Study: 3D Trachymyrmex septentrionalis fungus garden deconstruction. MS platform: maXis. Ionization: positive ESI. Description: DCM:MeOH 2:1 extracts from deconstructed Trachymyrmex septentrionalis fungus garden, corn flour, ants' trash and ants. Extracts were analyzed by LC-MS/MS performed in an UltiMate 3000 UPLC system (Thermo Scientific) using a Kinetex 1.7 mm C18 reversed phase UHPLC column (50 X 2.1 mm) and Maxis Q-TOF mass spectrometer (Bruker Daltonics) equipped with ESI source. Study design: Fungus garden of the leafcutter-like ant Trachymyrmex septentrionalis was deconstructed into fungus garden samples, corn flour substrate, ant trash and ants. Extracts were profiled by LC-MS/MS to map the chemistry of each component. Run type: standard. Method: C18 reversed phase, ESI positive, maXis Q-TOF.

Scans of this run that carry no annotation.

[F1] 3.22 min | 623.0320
393.9713 20
413.9782 14
415.9736 13
455.9868 18
475.9954 20
477.9888 37
540.0057 93
541.0097 12
558.0171 32
623.0330 100

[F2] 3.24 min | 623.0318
393.9706 23
413.9767 15
415.9731 15
455.9882 19
475.9949 22
477.9896 38
540.0055 100
541.0087 12
558.0168 32
623.0331 97

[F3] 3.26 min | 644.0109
290.0156 7
518.0097 7
562.0071 9
582.0294 14
601.9625 7
602.0217 100
603.0248 17
617.9800 9
619.9505 7
644.0074 59

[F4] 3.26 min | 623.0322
393.9700 21
413.9776 15
415.9706 15
455.9859 21
475.9920 21
477.9885 41
540.0059 100
541.0091 12
558.0162 33
623.0311 100

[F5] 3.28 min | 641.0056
517.9924 4
540.0032 6
602.0219 100
603.0193 13
641.0010 12

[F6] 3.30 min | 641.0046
455.9930 8
517.9980 4
538.0080 5
542.0190 6
582.0113 7
601.9268 5
602.0255 100
603.0270 12
617.9653 6
641.0104 8

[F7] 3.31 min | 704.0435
262.9087 6
319.1890 7
331.1532 6
350.2301 6
602.0154 25
604.0446 7
630.4899 8
644.0081 100
645.0335 10
677.9928 8

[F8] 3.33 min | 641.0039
331.9472 4
455.9854 4
517.9957 6
539.9955 6
562.0065 6
582.0201 9
602.0246 100
603.0175 14
638.9695 4

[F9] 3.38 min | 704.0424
253.9426 5
417.0263 5
428.8524 5
582.0139 6
601.3188 6
602.0217 24
622.0303 5
644.0093 100
645.0369 15
661.3895 5

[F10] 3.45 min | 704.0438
221.0390 5
264.8814 5
324.9866 5
356.0467 5
456.5442 6
602.0146 19
603.0301 11
622.0192 5
644.0117 100
645.0191 6

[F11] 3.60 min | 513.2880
120.0828 15
171.1453 13
195.1160 13
209.0960 12
217.1366 19
245.1154 100
342.1814 30
427.2679 13
455.2655 27
456.2627 11

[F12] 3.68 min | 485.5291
108.0475 7
156.0098 12
156.0770 25
311.0796 62
312.0808 8
349.0264 9
367.0358 10
385.0489 100
386.0518 14
387.0396 8

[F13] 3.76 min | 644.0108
518.0053 10
540.0127 9
542.0013 9
582.0220 20
602.0238 100
603.0199 22
619.9610 10
637.9733 19
639.9708 13
644.0087 90

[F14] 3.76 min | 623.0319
393.9708 21
413.9760 14
415.9731 13
455.9869 19
475.9938 23
477.9895 35
540.0057 97
541.0095 13
558.0165 31
623.0316 100

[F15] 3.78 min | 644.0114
517.9995 13
538.0228 13
542.0059 10
561.9946 9
582.0159 8
583.0150 10
602.0226 100
603.0294 24
617.9826 12
644.0096 63

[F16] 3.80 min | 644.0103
518.0072 12
540.0070 17
562.0070 11
582.0281 15
601.9142 11
602.0208 100
603.0261 14
637.9665 13
639.9384 11
644.0134 78

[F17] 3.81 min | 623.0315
393.9699 20
413.9767 12
415.9724 13
455.9882 16
475.9940 21
477.9897 35
540.0066 91
541.0094 11
558.0172 29
623.0329 100

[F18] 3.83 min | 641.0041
244.1303 5
539.9577 6
539.9988 10
582.0057 4
601.9493 5
602.0223 100
603.0204 21
604.0312 5
622.0286 5
641.0042 13

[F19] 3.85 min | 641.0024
337.2054 5
414.9504 5
539.9012 5
540.0080 11
562.0098 9
581.9898 5
582.0291 5
602.0232 100
603.0195 15
637.9720 5

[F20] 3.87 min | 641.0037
411.9897 4
477.9388 5
518.0074 7
582.0315 9
602.0239 100
603.0284 22
604.0288 6
622.0404 8
637.9781 5
641.0092 19

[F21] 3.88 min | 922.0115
125.0216 9
183.0242 7
195.0804 7
260.9296 7
298.8355 7
403.8329 7
622.0407 6
624.9875 6
790.9885 7
922.0128 100

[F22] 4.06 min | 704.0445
160.9828 7
343.0041 6
379.0261 8
393.9603 6
420.2109 8
539.9980 7
602.0194 11
622.0339 9
644.0121 100
644.9842 8

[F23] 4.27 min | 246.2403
106.0908 10
124.0895 11
133.1020 4
148.0654 5
202.2184 9
228.2365 14
229.2317 4
246.2429 100

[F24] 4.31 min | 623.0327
331.9534 11
393.9695 22
413.9743 16
415.9724 14
455.9863 19
475.9938 19
477.9895 39
540.0062 99
558.0165 32
623.0325 100

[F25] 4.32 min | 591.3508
233.1322 22
278.1900 100
279.1930 24

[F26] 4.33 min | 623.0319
331.9544 10
393.9707 19
413.9756 13
415.9729 14
455.9868 16
475.9939 20
477.9899 34
540.0067 88
558.0157 28
623.0332 100

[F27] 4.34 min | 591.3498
218.1096 4
233.1325 25
234.1385 6
278.1919 100
279.1953 18

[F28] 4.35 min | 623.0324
331.9525 13
393.9706 22
413.9767 15
415.9721 14
455.9868 20
475.9948 26
477.9904 37
540.0070 100
558.0175 34
623.0326 91

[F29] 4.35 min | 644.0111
309.9449 11
373.9793 10
455.9865 10
518.0001 18
582.0196 16
602.0192 100
603.0252 24
619.9821 16
637.9730 12
644.0132 75

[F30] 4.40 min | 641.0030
175.0981 5
516.7959 5
538.0113 6
539.9996 5
562.0102 5
582.0051 6
601.9630 5
602.0199 100
603.0185 12
640.9976 10

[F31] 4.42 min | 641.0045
210.1233 6
455.9818 8
518.0074 8
521.9904 6
540.0064 7
582.0045 14
602.0198 100
603.0250 24
618.0044 7
641.0034 10

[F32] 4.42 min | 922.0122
201.0193 6
329.8960 5
333.1366 4
396.1980 5
444.9768 5
622.0137 12
622.0576 8
791.0002 6
866.2531 5
922.0127 100

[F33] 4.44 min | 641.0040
455.9822 4
474.8856 4
518.0016 7
540.0043 9
602.0235 100
603.0255 27
622.0209 4
640.9964 13

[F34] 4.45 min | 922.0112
224.1195 8
235.1269 6
322.8479 7
333.9666 7
339.2169 8
622.0378 6
644.0005 11
677.9719 8
741.1392 9
922.0094 100

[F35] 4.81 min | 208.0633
95.0872 10
141.0895 8
148.0883 13
150.0643 8
158.0038 12
165.1180 16
184.1128 100
197.0590 10

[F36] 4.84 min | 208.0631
123.1174 56
166.1255 100
181.0966 93
183.0240 57
203.9356 60

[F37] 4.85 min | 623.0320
331.9539 13
393.9705 21
413.9770 15
415.9714 13
455.9874 19
475.9937 24
477.9894 39
540.0068 100
558.0181 34
623.0320 99

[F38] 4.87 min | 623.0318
393.9722 21
413.9773 16
415.9724 17
455.9880 19
475.9950 20
477.9902 39
540.0070 96
541.0087 11
558.0167 31
623.0328 100

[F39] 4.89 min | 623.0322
393.9697 22
413.9765 16
415.9735 14
455.9881 16
475.9942 22
477.9894 38
540.0065 100
541.0099 11
558.0167 36
623.0330 90

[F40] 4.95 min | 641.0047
191.0925 18
294.9462 20
370.9056 16
379.0599 14
493.7979 15
540.0230 17
582.0128 36
601.9713 25
602.0293 100
603.0291 34

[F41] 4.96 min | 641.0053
153.0407 10
154.0224 9
247.0265 8
288.9250 8
338.0049 9
393.9765 11
562.0330 8
582.0162 15
602.0287 100
603.0206 16

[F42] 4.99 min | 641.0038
225.1348 6
337.1973 7
426.9394 5
455.9820 8
540.0011 5
582.0219 9
602.0236 100
603.0264 12
617.9782 6
641.0094 23

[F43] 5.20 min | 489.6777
268.0968 7
314.0860 9
319.0957 8
328.1017 29
333.1112 42
334.1119 5
342.1169 100
343.1198 9
489.6768 13

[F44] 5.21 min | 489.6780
268.0971 9
314.0867 9
319.0956 8
328.1018 31
333.1120 42
334.1116 5
342.1175 100
343.1201 10
489.6776 10

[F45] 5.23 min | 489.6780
268.0975 19
314.0869 13
319.0961 10
328.1026 44
333.1121 39
334.1019 8
342.1169 100
343.1202 10
388.1072 8
489.6784 7

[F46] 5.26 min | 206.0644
120.9917 57
122.0761 100
162.1083 72
184.1126 86

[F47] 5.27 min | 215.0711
145.0850 20
152.0331 31
163.0011 21
184.1109 27
184.9379 22
192.9473 29
193.0041 26
201.0354 21
212.1027 100
213.1102 22

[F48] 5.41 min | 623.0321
331.9525 12
393.9699 25
413.9759 15
415.9726 15
455.9877 20
475.9932 24
477.9886 36
540.0060 100
558.0172 35
623.0319 90

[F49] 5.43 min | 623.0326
393.9698 21
413.9761 16
415.9723 13
455.9875 20
475.9926 23
477.9887 40
540.0060 100
541.0115 12
558.0169 35
623.0331 87

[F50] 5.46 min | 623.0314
331.9527 12
393.9705 24
413.9772 15
415.9711 14
455.9862 21
475.9944 24
477.9890 37
540.0063 100
558.0167 31
623.0318 92

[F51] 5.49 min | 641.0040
263.1536 10
366.3088 8
456.9871 8
463.0238 8
513.0364 9
532.9816 10
552.9951 8
602.0260 100
603.0344 15

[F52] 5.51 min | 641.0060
297.0629 14
300.8564 13
317.9061 17
336.1178 16
382.8358 14
385.1263 13
539.9948 13
582.0213 14
602.0183 100
603.0258 32

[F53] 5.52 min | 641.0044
244.9896 12
330.9409 13
343.1318 13
356.9911 14
369.9227 12
393.9790 12
602.0217 100
603.0267 32
637.9604 18
641.0077 27

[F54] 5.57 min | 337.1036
110.0966 24
130.0663 26
145.0518 23
165.0479 23
170.0899 20
173.0960 20
202.1081 33
213.1679 18
308.0869 18
337.1077 100

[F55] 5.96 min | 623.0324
331.9521 14
393.9702 24
413.9784 17
415.9707 13
455.9856 22
475.9936 22
477.9892 43
540.0060 97
558.0172 34
623.0323 100

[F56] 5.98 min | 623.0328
331.9530 14
393.9707 27
413.9777 16
415.9724 14
455.9868 22
475.9942 26
477.9897 43
540.0057 100
558.0176 35
623.0329 96

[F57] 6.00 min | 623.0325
331.9535 15
393.9699 25
413.9763 16
415.9724 16
455.9856 22
475.9921 24
477.9884 38
540.0062 100
558.0154 33
623.0323 85

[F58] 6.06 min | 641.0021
220.9351 42
263.0839 50
328.9067 54
543.1560 42
546.4474 54
596.9422 54
602.0179 100
603.0234 80
639.3287 46

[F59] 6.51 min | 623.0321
393.9696 22
413.9769 16
415.9734 15
455.9872 18
475.9946 24
477.9886 36
540.0060 100
541.0094 15
558.0167 39
623.0327 89

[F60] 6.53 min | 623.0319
331.9540 11
393.9700 20
413.9783 14
415.9722 13
455.9860 20
475.9935 22
477.9898 39
540.0058 100
558.0164 36
623.0311 90

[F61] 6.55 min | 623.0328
393.9701 23
413.9777 15
415.9721 14
455.9882 24
475.9946 26
477.9894 43
540.0059 100
541.0103 14
558.0162 37
623.0327 87

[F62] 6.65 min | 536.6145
164.9072 5
187.1059 5
284.3264 7
288.8960 6
416.0394 5
536.6094 100

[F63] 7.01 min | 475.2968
145.0561 5
251.0468 100
252.0496 17
307.1075 62
308.1113 8
309.1125 5
363.1687 42
364.1743 14
419.2189 5
473.3102 6

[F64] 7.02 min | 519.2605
102.0941 7
185.1001 6
189.1278 7
191.0727 6
251.0460 10
285.1816 5
371.8607 6
437.2439 6
519.2578 100

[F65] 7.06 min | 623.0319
393.9712 22
413.9774 15
415.9702 13
455.9880 20
475.9953 21
477.9887 34
540.0070 100
541.0088 14
558.0171 30
623.0335 95

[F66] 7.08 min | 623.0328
331.9531 15
393.9713 23
413.9764 17
415.9722 14
455.9865 21
475.9942 22
477.9887 42
540.0064 100
558.0173 34
623.0323 84

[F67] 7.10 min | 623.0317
331.9548 13
393.9707 25
413.9775 14
455.9875 19
475.9925 23
477.9904 38
540.0059 100
541.0070 13
558.0148 31
623.0330 87

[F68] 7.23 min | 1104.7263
111.1197 5
300.2916 16
326.2757 6
646.6052 5
664.6285 8
680.6517 41
681.6587 28
682.6352 100
683.6342 40
684.6393 7

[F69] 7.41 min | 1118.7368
447.0773 8
678.6292 9
694.6165 9
694.6709 27
695.6527 13
695.6892 16
696.6481 100
697.6520 37
698.6463 11
799.5024 7

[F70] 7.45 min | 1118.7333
282.2821 6
300.2866 22
380.9201 6
608.1189 6
694.6704 16
695.6796 21
696.6478 100
697.6510 43
697.7153 7
698.6638 8

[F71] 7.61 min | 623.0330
393.9698 21
413.9737 14
415.9711 13
455.9870 20
475.9933 22
477.9897 39
540.0065 95
541.0066 12
558.0167 30
623.0320 100

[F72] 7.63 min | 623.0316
331.9535 13
393.9691 21
413.9760 14
415.9731 15
455.9857 21
475.9945 23
477.9902 38
540.0054 100
558.0189 36
623.0336 96

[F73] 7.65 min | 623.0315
331.9541 13
393.9698 28
413.9761 18
415.9722 15
455.9887 20
475.9930 26
477.9895 45
540.0068 100
558.0159 39
623.0321 92

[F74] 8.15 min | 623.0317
331.9536 13
393.9713 24
413.9759 16
415.9743 15
455.9886 18
475.9936 21
477.9878 43
540.0054 100
558.0170 30
623.0319 90

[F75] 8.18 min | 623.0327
331.9534 13
393.9687 23
413.9750 12
415.9731 14
455.9863 18
475.9929 21
477.9892 40
540.0048 100
558.0177 34
623.0316 89

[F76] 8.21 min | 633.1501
169.0347 6
224.0694 9
287.0059 8
299.0579 10
301.0648 9
302.0609 6
356.0736 6
357.0630 12
358.0686 6
633.1463 100

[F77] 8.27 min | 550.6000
117.0778 23
239.0824 19
267.2712 60
282.2893 21
284.3330 27
296.3317 100
298.3437 19
491.4022 18
534.5913 34
548.6227 46

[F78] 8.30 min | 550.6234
109.1037 6
123.1180 7
150.1376 6
184.8854 8
263.2549 6
267.2698 30
296.3283 19
299.8372 6
548.6069 10
550.6249 100

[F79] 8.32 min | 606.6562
267.2792 6
268.2660 6
279.1584 5
284.3298 6
297.3395 5
323.3239 14
324.3352 8
325.2184 5
352.3921 6
606.6520 100

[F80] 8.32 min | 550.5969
184.8938 13
267.2672 59
268.2739 17
282.2778 9
296.3391 29
352.3947 8
494.0011 10
534.5759 12
548.6000 27
550.5956 100

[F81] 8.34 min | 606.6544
140.0706 5
223.8835 6
267.2543 10
296.3273 13
323.3252 10
352.3968 6
590.6705 7
604.6436 5
604.6836 6
606.6493 100

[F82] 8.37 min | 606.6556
267.2699 5
284.3120 5
296.3217 4
323.3285 5
324.3361 6
326.3728 5
338.3695 4
604.6322 7
604.6693 8
606.6508 100

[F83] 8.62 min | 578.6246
110.1072 9
239.2371 8
268.2975 13
270.3175 9
295.3132 10
323.3315 8
326.3875 8
352.3992 9
576.6423 11
578.6270 100

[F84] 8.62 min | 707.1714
225.0628 7
287.0106 6
299.0624 13
355.0700 11
356.0676 12
357.0645 7
358.0586 8
371.0983 6
607.3890 6
707.1697 100

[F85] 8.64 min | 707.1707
223.0632 8
225.0683 6
286.0082 6
299.0583 6
301.0637 8
355.0675 8
356.0690 10
357.0702 11
361.0267 8
707.1679 100

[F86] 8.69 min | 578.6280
238.2634 9
268.1864 8
270.3103 11
282.2799 8
296.3343 13
300.3249 10
312.3621 11
326.3781 25
576.6472 29
578.6213 100

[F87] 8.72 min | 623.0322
393.9704 22
413.9757 15
415.9716 16
455.9854 22
475.9923 22
477.9888 39
540.0070 100
541.0080 12
558.0155 30
623.0327 88

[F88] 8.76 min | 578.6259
239.2391 9
267.2662 13
270.3177 15
284.3229 8
295.3081 7
296.3159 10
300.3143 12
326.3862 9
576.6403 20
578.6335 100

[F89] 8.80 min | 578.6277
268.3028 47
284.3285 36
295.3026 100
296.3376 47
300.3250 47
324.3302 42
326.3745 32
328.3570 34
474.3629 43
576.6534 85

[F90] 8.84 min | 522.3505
126.0986 26
253.0388 46
254.2895 73
268.2983 56
270.3176 67
309.0981 38
310.1119 42
365.1736 27
366.1623 52
520.5856 100

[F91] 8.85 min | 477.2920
147.1187 8
177.0100 5
253.0419 100
254.0483 14
271.0547 9
309.1071 37
310.1090 5
365.1650 24

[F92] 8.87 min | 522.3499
173.1290 48
186.9722 49
262.1247 39
268.2901 34
270.3209 100
271.3177 41
289.0162 35
296.3259 91
298.3436 56
520.5801 67

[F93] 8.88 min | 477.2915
147.1174 17
228.2648 18
251.0537 8
253.0443 100
254.0381 8
256.2964 9
284.3221 7
309.1050 40
327.1141 20
365.1667 15

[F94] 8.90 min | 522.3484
190.9010 84
253.0229 24
270.3065 24
275.0890 23
338.3849 27
340.4012 26
366.1266 21
441.8180 32
482.2862 24
520.5786 100

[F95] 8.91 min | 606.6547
143.0702 3
176.1485 3
267.2632 8
296.3267 4
323.3282 6
352.3913 9
590.6587 5
604.5090 4
604.6672 4
606.6556 100

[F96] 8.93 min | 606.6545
267.2758 12
268.2716 5
296.3383 9
323.3333 6
336.3620 5
352.3881 7
590.6781 12
591.6622 7
604.6364 6
606.6561 100

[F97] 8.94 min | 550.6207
267.2697 33
272.2871 7
282.3216 10
284.3272 13
296.3323 27
298.3076 9
356.3924 25
534.5950 13
548.6116 16
550.6230 100

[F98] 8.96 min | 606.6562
267.2726 8
282.3240 4
283.3244 4
296.3273 6
323.3296 10
352.3928 6
353.3864 4
603.4102 4
604.6347 8
606.6560 100

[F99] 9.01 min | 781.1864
184.0724 43
207.9971 22
223.0626 14
299.0603 12
301.0602 13
355.0692 12
356.0695 17
357.0662 28
360.0237 12
781.1910 100

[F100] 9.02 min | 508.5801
256.3005 2
257.3008 1
284.3316 3
285.3389 1
338.3712 2
356.3344 1
356.3872 12
357.3919 2
506.5655 1
508.5785 100
